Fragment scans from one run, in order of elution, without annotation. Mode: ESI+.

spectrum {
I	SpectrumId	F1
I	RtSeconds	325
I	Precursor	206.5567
Peak m/z|rel. int.
105.035|100
179.003|48
197.011|36
150.126|33
202.017|32
160.995|26
180.008|19
188.925|18
}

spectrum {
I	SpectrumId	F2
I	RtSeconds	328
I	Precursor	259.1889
Peak m/z|rel. int.
99.081|100
189.118|39
257.226|37
96.089|25
141.148|25
259.193|25
225.147|24
135.078|23
110.108|22
143.107|21
167.105|21
176.145|20
163.149|19
147.121|18
}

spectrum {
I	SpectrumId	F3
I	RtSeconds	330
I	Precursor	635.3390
Peak m/z|rel. int.
635.340|100
633.360|32
249.107|23
475.231|19
319.215|18
227.126|15
466.239|15
250.106|14
301.149|14
367.182|14
137.094|13
125.099|13
345.264|13
588.366|13
}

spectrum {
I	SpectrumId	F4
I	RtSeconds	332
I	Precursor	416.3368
Peak m/z|rel. int.
416.335|100
229.142|57
245.137|34
399.243|30
222.989|26
127.080|23
287.173|22
389.253|22
342.125|22
133.068|21
219.143|21
230.150|21
384.207|21
400.239|21
}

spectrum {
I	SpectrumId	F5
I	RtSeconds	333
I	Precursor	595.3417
Peak m/z|rel. int.
595.347|100
593.336|78
593.298|50
409.213|41
339.251|37
385.258|35
592.188|30
171.101|29
578.338|29
163.144|28
407.238|28
449.206|28
338.112|28
123.120|27
}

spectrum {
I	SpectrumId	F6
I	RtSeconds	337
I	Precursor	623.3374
Peak m/z|rel. int.
623.339|100
621.357|30
211.095|23
437.217|19
621.424|13
295.203|12
227.127|12
413.258|11
349.167|11
436.233|11
481.314|11
495.264|11
435.235|10
530.289|10
}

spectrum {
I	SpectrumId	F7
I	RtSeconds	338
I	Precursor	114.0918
Peak m/z|rel. int.
114.092|100
114.074|32
113.957|18
114.304|8
}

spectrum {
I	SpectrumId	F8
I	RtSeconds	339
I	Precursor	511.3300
Peak m/z|rel. int.
509.338|100
509.327|96
423.144|89
201.088|84
249.193|84
318.129|71
183.097|69
267.156|69
307.119|69
507.509|69
123.041|67
194.156|67
202.083|67
209.119|67
}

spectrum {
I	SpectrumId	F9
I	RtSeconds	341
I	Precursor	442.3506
Peak m/z|rel. int.
442.355|100
278.213|21
165.090|20
143.107|19
119.086|18
169.122|18
227.115|18
241.099|18
284.234|18
205.160|17
312.175|17
421.134|17
425.256|17
123.078|17
}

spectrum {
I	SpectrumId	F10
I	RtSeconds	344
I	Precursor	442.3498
Peak m/z|rel. int.
442.354|100
283.177|35
207.179|30
127.116|28
97.103|26
341.164|26
172.113|25
93.068|24
189.168|24
226.946|22
329.079|20
426.381|20
157.111|18
167.071|18
}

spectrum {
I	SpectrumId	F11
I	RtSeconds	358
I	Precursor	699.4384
Peak m/z|rel. int.
699.442|100
697.432|13
679.413|11
683.468|10
697.393|9
227.131|9
125.092|9
235.192|9
417.228|9
696.408|9
123.085|8
331.226|8
419.248|8
177.092|8
}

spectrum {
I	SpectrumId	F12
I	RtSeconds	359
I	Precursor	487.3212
Peak m/z|rel. int.
487.317|100
162.022|60
299.192|36
131.071|33
254.185|32
99.049|31
135.117|31
95.086|31
324.253|31
173.078|30
269.150|29
471.268|29
123.118|28
207.130|28
}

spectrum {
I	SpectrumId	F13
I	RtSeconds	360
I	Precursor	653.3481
Peak m/z|rel. int.
653.349|100
465.253|20
466.256|17
211.096|17
468.325|15
651.357|13
437.217|13
309.182|12
163.111|12
651.371|12
511.258|10
137.141|10
247.129|10
263.231|10
}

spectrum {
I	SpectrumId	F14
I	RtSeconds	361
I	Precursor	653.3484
Peak m/z|rel. int.
653.354|100
651.382|49
633.381|37
637.362|28
609.331|27
281.171|24
357.150|23
239.124|23
365.132|22
401.222|21
334.241|21
381.223|21
171.098|20
337.105|20
}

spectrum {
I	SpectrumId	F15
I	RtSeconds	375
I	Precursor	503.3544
Peak m/z|rel. int.
240.107|100
89.064|95
209.049|89
357.252|86
487.344|86
228.064|84
407.330|84
255.132|80
424.364|77
131.070|75
197.125|75
213.120|75
260.138|75
152.060|73
}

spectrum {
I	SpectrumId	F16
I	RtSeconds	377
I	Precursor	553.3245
Peak m/z|rel. int.
473.344|100
553.331|57
551.343|40
474.346|21
177.129|20
115.112|16
177.110|16
293.181|16
545.280|15
353.120|15
533.305|15
475.349|14
209.119|14
217.055|13
}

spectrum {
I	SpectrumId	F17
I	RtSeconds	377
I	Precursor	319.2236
Peak m/z|rel. int.
319.227|100
239.161|26
301.242|26
149.098|24
215.020|23
263.069|23
113.098|22
239.250|22
317.270|22
317.185|21
241.155|20
260.160|18
219.146|17
300.165|16
}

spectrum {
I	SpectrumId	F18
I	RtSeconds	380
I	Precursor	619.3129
Peak m/z|rel. int.
619.313|100
617.346|22
598.368|20
617.307|17
575.415|15
109.099|15
569.953|14
111.080|13
599.367|13
227.118|13
522.358|13
199.142|12
331.219|12
395.278|11
}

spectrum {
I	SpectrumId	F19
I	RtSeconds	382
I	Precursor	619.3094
Peak m/z|rel. int.
619.306|100
617.376|25
317.214|21
499.352|21
268.164|20
617.307|19
275.199|18
233.187|17
339.174|17
446.298|17
167.071|17
319.231|17
615.357|17
227.124|16
}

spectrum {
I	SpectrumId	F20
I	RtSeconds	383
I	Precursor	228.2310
Peak m/z|rel. int.
228.231|100
93.070|28
127.078|25
210.038|22
186.179|18
145.959|17
209.156|15
107.088|12
}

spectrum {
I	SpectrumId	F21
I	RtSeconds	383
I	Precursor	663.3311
Peak m/z|rel. int.
663.333|100
543.385|42
661.440|42
286.149|42
365.135|26
450.270|24
193.128|23
419.183|22
247.135|21
553.350|21
645.435|20
251.108|19
355.282|19
143.109|18
}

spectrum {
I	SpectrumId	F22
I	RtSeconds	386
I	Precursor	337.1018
Peak m/z|rel. int.
337.101|100
139.147|34
155.085|25
227.132|25
253.195|25
209.061|22
321.241|22
251.146|21
290.205|20
297.191|20
319.270|19
318.964|16
335.182|16
334.903|15
}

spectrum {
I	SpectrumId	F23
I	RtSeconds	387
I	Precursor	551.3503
Peak m/z|rel. int.
551.357|100
183.115|31
549.379|29
548.358|27
426.222|25
473.348|25
549.334|25
305.223|25
526.933|24
416.341|23
397.240|23
133.085|22
95.094|21
281.210|21
}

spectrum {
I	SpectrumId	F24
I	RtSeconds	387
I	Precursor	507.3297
Peak m/z|rel. int.
507.325|100
489.347|26
157.106|25
143.107|23
151.113|22
195.067|22
271.179|22
403.948|21
89.058|20
99.113|20
209.130|20
135.117|19
287.274|19
366.266|19
}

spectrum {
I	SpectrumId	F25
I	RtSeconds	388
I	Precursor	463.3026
Peak m/z|rel. int.
463.303|100
461.288|29
258.143|27
406.224|23
337.163|22
287.149|21
460.276|21
183.032|20
217.163|20
135.094|19
93.073|18
202.145|18
115.116|18
135.117|17
}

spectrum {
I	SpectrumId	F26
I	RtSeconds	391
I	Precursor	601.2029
Peak m/z|rel. int.
601.205|100
381.093|28
233.078|14
177.113|12
121.032|10
479.161|10
127.076|9
153.106|9
197.013|9
583.458|9
392.227|9
127.047|8
131.085|8
133.087|8
}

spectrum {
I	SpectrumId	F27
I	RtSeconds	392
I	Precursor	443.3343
Peak m/z|rel. int.
443.330|100
133.088|14
189.163|14
99.111|13
143.135|12
173.091|12
163.113|12
79.046|11
123.118|11
195.064|11
327.200|11
383.325|11
345.204|11
245.070|11
}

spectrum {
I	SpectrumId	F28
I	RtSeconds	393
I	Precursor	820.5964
Peak m/z|rel. int.
820.591|100
133.083|42
457.216|41
115.114|34
817.363|34
159.081|34
785.550|32
255.179|30
190.090|29
89.058|29
245.095|29
617.715|28
569.377|27
157.101|26
}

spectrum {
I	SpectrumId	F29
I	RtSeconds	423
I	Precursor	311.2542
Peak m/z|rel. int.
311.253|100
171.106|22
97.099|20
231.142|19
112.111|18
225.165|17
268.305|16
293.290|14
294.280|14
273.102|12
143.112|11
208.143|11
281.197|11
305.223|7
}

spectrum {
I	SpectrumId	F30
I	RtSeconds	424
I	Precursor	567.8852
Peak m/z|rel. int.
567.885|100
177.114|88
133.085|85
559.379|79
333.188|56
117.093|40
559.868|38
525.279|35
479.246|33
329.305|32
144.081|30
87.047|29
89.060|29
140.147|29
}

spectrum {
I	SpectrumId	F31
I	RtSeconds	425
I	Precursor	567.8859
Peak m/z|rel. int.
122.062|100
444.705|98
385.262|89
219.099|80
319.826|76
461.249|73
327.222|69
556.879|69
566.341|69
567.887|67
285.285|64
333.190|64
349.198|64
89.059|60
}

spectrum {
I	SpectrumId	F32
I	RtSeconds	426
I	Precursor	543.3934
Peak m/z|rel. int.
133.087|100
89.060|96
177.105|49
135.089|43
534.315|42
534.886|41
97.099|40
525.362|38
389.338|36
509.750|36
289.167|35
482.342|35
85.106|34
113.129|34
}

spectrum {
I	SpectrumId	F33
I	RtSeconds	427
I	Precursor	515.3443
Peak m/z|rel. int.
435.368|100
89.060|98
177.111|82
239.150|75
397.267|73
133.088|60
284.173|47
406.246|44
468.280|44
221.132|40
264.143|40
276.145|40
513.357|40
333.187|39
}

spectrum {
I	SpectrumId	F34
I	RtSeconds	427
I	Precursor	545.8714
Peak m/z|rel. int.
133.088|100
385.313|71
188.105|69
397.197|65
449.333|63
522.787|63
535.812|61
96.050|57
89.060|53
393.783|53
544.358|53
438.287|51
347.158|49
377.240|49
}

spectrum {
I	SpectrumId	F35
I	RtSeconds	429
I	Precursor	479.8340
Peak m/z|rel. int.
133.085|100
177.110|83
471.323|83
113.129|80
89.061|78
289.167|65
438.232|65
159.122|60
373.215|58
166.090|57
181.001|55
147.111|52
151.148|51
177.088|51
}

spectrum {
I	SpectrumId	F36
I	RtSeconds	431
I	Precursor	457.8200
Peak m/z|rel. int.
97.100|100
285.185|82
133.087|80
334.190|75
411.290|73
425.348|73
205.083|70
137.137|68
217.107|68
271.235|68
364.348|68
449.341|68
279.157|66
290.157|66
}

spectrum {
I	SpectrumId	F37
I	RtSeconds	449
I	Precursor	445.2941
Peak m/z|rel. int.
445.297|100
89.059|11
133.085|10
144.077|10
177.113|8
329.185|8
85.101|6
434.305|6
443.334|5
336.053|5
443.272|5
232.133|5
293.225|5
134.087|5
}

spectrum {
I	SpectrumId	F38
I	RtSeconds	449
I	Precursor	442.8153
Peak m/z|rel. int.
89.062|100
329.187|92
393.206|88
221.139|78
210.115|76
343.323|75
434.307|75
166.091|74
177.113|69
361.329|53
133.083|52
254.144|49
243.136|48
175.094|45
}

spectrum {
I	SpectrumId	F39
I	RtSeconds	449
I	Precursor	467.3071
Peak m/z|rel. int.
133.087|100
467.306|84
351.173|73
439.872|71
464.796|61
156.946|53
239.152|52
170.989|50
465.298|45
99.101|42
465.186|42
333.179|40
392.744|39
465.345|39
}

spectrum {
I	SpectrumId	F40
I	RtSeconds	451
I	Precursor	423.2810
Peak m/z|rel. int.
423.284|100
420.774|14
293.724|13
414.260|12
257.191|11
287.143|11
307.674|11
377.209|11
177.113|10
274.747|10
155.187|10
207.016|10
333.193|10
421.225|10
}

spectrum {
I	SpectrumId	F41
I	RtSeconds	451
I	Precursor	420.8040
Peak m/z|rel. int.
405.362|100
307.171|87
89.062|85
153.108|85
195.127|74
251.127|70
133.083|67
373.086|67
339.292|65
340.293|63
211.241|61
219.081|52
251.083|52
300.092|48
}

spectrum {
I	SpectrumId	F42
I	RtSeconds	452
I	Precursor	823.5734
Peak m/z|rel. int.
823.576|100
161.095|6
180.131|6
820.620|6
115.074|5
227.124|5
778.512|5
255.126|5
364.964|5
485.253|5
809.294|5
819.803|5
681.390|4
779.544|4
}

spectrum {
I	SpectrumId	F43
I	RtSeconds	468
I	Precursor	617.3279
Peak m/z|rel. int.
617.326|100
537.433|22
342.188|14
310.033|12
498.383|11
566.398|11
269.971|10
337.098|10
497.387|10
409.374|9
575.386|9
227.124|9
345.208|9
133.104|8
}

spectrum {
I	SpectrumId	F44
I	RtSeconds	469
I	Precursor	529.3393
Peak m/z|rel. int.
449.383|100
133.098|31
157.131|25
450.381|21
455.284|21
292.217|20
445.382|20
483.511|19
527.365|19
299.241|18
206.077|17
227.181|17
392.776|17
467.307|17
}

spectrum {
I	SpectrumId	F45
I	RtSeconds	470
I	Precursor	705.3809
Peak m/z|rel. int.
705.384|100
585.435|9
604.449|5
265.108|4
661.364|4
405.327|4
409.338|4
258.010|4
341.217|4
603.598|4
309.141|3
353.154|3
365.155|3
240.101|3
}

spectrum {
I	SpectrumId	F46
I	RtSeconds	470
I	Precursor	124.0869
Peak m/z|rel. int.
124.088|100
97.087|21
}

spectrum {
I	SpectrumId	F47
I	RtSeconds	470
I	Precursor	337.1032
Peak m/z|rel. int.
337.103|100
335.197|19
335.224|19
261.154|15
315.910|15
281.057|14
319.146|9
334.401|7
229.275|4
}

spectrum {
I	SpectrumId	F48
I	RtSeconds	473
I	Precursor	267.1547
Peak m/z|rel. int.
267.156|100
249.127|26
233.909|23
207.119|20
}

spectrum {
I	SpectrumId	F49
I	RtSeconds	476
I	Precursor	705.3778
Peak m/z|rel. int.
705.384|100
585.435|8
184.082|7
580.452|6
362.291|6
586.436|6
299.065|5
571.233|5
461.342|5
619.787|5
522.286|5
584.133|5
627.501|5
195.054|4
}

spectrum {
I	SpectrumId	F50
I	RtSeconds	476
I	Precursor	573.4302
Peak m/z|rel. int.
573.434|100
421.503|10
537.011|8
493.432|8
528.996|7
293.287|7
296.821|7
455.398|7
263.202|6
503.350|6
365.143|6
484.650|6
553.459|6
320.906|6
}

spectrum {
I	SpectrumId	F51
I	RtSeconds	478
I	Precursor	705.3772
Peak m/z|rel. int.
705.383|100
585.435|33
233.087|21
703.499|19
217.125|18
240.145|16
577.816|16
667.391|16
365.138|16
588.976|16
117.093|15
177.113|15
677.736|15
337.106|14
}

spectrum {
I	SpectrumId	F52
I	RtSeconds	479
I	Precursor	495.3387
Peak m/z|rel. int.
495.344|100
115.111|18
174.160|13
81.035|11
369.261|11
249.150|10
283.165|10
231.197|10
268.044|10
357.264|10
116.114|9
319.200|9
427.306|8
117.123|8
}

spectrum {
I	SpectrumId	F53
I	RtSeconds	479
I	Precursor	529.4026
Peak m/z|rel. int.
217.070|100
440.278|92
494.388|92
446.703|84
512.033|84
185.148|80
489.291|80
387.231|76
421.213|76
527.346|72
413.277|68
229.055|64
166.827|60
450.394|60
}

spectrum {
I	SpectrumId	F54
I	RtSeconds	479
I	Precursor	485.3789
Peak m/z|rel. int.
485.382|100
115.114|27
173.156|21
289.242|19
175.135|18
176.131|12
117.093|12
227.124|10
100.089|10
304.261|10
371.247|10
250.210|9
311.230|9
387.278|9
}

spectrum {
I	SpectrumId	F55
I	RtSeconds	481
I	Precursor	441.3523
Peak m/z|rel. int.
441.357|100
439.501|42
420.408|29
361.333|24
439.463|23
170.079|20
348.789|19
384.946|18
438.501|17
263.796|15
353.109|13
424.444|13
425.347|13
133.928|11
}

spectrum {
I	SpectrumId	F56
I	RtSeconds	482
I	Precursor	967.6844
Peak m/z|rel. int.
967.684|100
333.168|18
159.114|17
965.715|16
321.148|14
461.354|14
867.609|14
301.163|13
178.076|13
249.143|12
275.103|12
705.528|12
550.281|10
659.230|10
}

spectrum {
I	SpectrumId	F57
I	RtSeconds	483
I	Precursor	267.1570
Peak m/z|rel. int.
267.153|100
249.148|34
93.031|24
115.076|21
258.073|20
}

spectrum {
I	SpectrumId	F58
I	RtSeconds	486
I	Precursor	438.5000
Peak m/z|rel. int.
438.500|100
115.074|20
436.321|19
436.371|16
287.248|10
}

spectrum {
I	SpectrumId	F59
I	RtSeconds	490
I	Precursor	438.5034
Peak m/z|rel. int.
438.502|100
143.072|22
213.097|20
181.022|16
436.409|16
223.153|14
184.888|14
390.191|13
419.208|13
252.173|12
316.108|12
435.743|12
240.867|11
252.879|11
}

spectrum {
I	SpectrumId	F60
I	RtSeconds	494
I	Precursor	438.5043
Peak m/z|rel. int.
438.501|100
109.101|26
143.072|23
384.774|18
184.877|16
257.153|16
339.222|15
301.215|14
261.804|13
421.278|13
291.248|12
170.048|4
}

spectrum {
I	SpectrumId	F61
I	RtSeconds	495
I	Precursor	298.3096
Peak m/z|rel. int.
298.313|100
297.198|8
297.287|8
298.260|8
297.243|7
}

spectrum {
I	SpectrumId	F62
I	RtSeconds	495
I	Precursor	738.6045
Peak m/z|rel. int.
145.123|100
289.241|52
433.350|33
146.127|30
505.411|22
738.604|20
217.177|20
117.095|16
640.508|13
234.091|12
328.023|12
723.569|12
131.037|11
495.251|11
}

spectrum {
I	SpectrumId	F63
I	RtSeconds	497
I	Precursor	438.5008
Peak m/z|rel. int.
438.503|100
136.049|30
393.372|29
398.261|28
393.254|21
367.086|20
219.016|19
295.802|8
436.429|8
}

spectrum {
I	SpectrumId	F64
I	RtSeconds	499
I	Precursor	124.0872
Peak m/z|rel. int.
124.087|100
123.093|61
}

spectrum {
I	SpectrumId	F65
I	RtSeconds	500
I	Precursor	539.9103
Peak m/z|rel. int.
173.154|100
233.173|66
175.132|53
231.198|47
115.112|47
117.092|37
175.160|28
174.157|25
289.236|25
81.032|22
347.282|20
365.289|19
250.210|19
387.266|18
}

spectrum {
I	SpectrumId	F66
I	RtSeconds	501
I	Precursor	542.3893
Peak m/z|rel. int.
115.112|100
173.154|82
117.092|63
233.174|46
175.131|35
81.031|18
135.101|18
251.191|16
349.257|16
231.196|15
307.246|13
214.150|11
292.213|11
371.244|11
}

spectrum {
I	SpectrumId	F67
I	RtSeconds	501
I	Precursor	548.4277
Peak m/z|rel. int.
173.155|100
115.111|69
231.198|42
243.173|35
117.092|34
191.165|32
539.922|25
272.197|21
95.010|20
232.195|20
301.726|20
485.373|20
214.151|19
447.277|19
}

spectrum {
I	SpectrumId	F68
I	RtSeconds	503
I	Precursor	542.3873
Peak m/z|rel. int.
117.091|100
173.153|93
175.134|91
115.112|76
101.095|51
231.195|37
115.076|34
233.175|33
291.219|32
100.091|29
300.232|27
307.249|27
174.159|26
371.237|24
}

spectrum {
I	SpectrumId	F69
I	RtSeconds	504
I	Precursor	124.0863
Peak m/z|rel. int.
124.087|100
124.037|15
123.118|9
124.161|9
123.830|5
}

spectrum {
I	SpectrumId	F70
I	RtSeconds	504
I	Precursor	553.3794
Peak m/z|rel. int.
553.380|100
389.263|12
509.988|12
157.088|12
537.010|11
81.029|10
101.097|10
117.092|10
528.735|10
267.903|10
133.971|9
282.297|9
382.277|9
185.134|9
}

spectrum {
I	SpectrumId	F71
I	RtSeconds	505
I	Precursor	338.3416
Peak m/z|rel. int.
321.320|100
224.252|86
139.107|81
200.868|65
135.115|63
268.272|60
191.899|58
254.252|58
226.224|51
322.331|44
303.771|40
240.240|37
336.269|28
}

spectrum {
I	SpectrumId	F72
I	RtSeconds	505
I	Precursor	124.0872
Peak m/z|rel. int.
124.087|100
124.040|22
124.308|5
}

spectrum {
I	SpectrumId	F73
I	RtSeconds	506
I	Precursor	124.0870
Peak m/z|rel. int.
124.086|100
123.093|26
124.039|18
124.062|15
123.014|10
}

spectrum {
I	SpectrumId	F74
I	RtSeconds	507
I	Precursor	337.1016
Peak m/z|rel. int.
337.104|100
229.088|26
156.139|18
317.064|15
335.214|15
244.849|12
}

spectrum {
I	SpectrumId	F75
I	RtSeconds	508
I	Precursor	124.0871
Peak m/z|rel. int.
124.087|100
123.091|24
}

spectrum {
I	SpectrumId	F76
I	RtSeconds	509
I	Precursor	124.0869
Peak m/z|rel. int.
124.087|100
120.944|9
}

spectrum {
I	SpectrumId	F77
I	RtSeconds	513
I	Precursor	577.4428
Peak m/z|rel. int.
173.153|100
115.114|62
243.179|57
307.247|53
117.090|48
175.133|36
231.201|35
301.218|35
289.242|33
371.238|31
174.157|28
365.315|28
330.252|26
81.035|24
}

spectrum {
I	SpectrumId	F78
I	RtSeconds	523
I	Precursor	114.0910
Peak m/z|rel. int.
114.091|100
114.114|16
}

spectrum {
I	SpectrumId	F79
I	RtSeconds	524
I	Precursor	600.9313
Peak m/z|rel. int.
115.112|100
117.092|76
173.153|68
233.175|50
101.097|41
175.134|37
231.195|34
174.158|25
407.302|20
243.176|20
487.320|19
291.217|17
249.203|16
349.253|14
}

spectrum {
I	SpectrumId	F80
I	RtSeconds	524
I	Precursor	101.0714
Peak m/z|rel. int.
101.071|100
100.077|22
101.209|11
}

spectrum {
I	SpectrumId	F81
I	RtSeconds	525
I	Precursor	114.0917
Peak m/z|rel. int.
114.092|100
114.135|20
}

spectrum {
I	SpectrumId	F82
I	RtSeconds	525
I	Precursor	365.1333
Peak m/z|rel. int.
365.134|100
190.904|26
217.019|23
363.284|20
203.126|18
325.157|17
325.021|17
275.985|16
321.158|16
176.969|13
189.051|11
170.154|5
}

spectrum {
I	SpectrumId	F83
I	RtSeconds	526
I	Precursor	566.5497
Peak m/z|rel. int.
566.546|100
445.192|28
252.271|25
309.296|25
327.330|25
326.309|25
173.149|22
292.301|22
327.320|22
404.172|22
233.083|20
283.282|20
541.380|20
310.304|19
}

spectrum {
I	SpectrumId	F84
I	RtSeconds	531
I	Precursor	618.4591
Peak m/z|rel. int.
115.113|100
175.134|81
117.089|73
173.153|70
233.248|28
98.073|26
159.147|24
204.152|22
115.074|21
99.081|20
177.139|20
349.267|20
285.273|19
135.122|19
}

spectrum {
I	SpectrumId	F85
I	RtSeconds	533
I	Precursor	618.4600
Peak m/z|rel. int.
115.111|100
173.154|93
117.094|92
233.171|71
115.074|43
175.139|35
407.299|30
190.904|30
131.101|27
300.731|25
477.265|25
393.965|24
289.195|22
353.176|22
}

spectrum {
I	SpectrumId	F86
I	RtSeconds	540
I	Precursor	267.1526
Peak m/z|rel. int.
223.200|100
251.128|100
249.150|65
249.209|62
208.101|43
}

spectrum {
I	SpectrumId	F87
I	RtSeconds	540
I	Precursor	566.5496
Peak m/z|rel. int.
566.546|100
310.307|57
252.271|54
326.304|39
354.345|36
282.288|34
238.257|26
299.279|26
506.337|26
563.405|25
95.083|25
327.316|25
271.311|24
234.119|21
}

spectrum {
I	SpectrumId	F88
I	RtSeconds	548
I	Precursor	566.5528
Peak m/z|rel. int.
566.551|100
326.304|79
327.338|41
310.318|40
327.308|38
252.279|32
311.315|28
338.346|27
298.277|24
307.300|24
308.286|24
175.128|22
224.222|22
282.296|20
}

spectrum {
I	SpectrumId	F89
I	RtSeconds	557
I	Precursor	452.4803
Peak m/z|rel. int.
452.482|100
284.813|22
182.870|22
154.160|18
363.171|18
175.131|16
232.899|16
200.202|15
188.146|15
210.217|14
450.030|14
191.901|12
409.318|11
448.805|11
}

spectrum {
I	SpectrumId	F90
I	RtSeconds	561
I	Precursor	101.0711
Peak m/z|rel. int.
101.072|100
101.111|15
}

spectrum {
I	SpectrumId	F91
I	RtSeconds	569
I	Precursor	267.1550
Peak m/z|rel. int.
249.156|100
77.060|83
174.152|73
167.108|67
209.191|57
}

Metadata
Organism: Homo sapiens
Mass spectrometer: maXis
Preparation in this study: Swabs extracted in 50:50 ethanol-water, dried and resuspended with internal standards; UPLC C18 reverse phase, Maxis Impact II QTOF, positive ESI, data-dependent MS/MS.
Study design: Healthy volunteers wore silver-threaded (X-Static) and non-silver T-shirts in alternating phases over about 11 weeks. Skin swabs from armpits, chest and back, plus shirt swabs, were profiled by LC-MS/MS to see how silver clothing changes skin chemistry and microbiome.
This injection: clinical group: healthy; material: skin swab, armpit; time: Week 9; method: reverse phase C18, positive ESI, Maxis Impact II
Title: Lululemon clothes study
Repository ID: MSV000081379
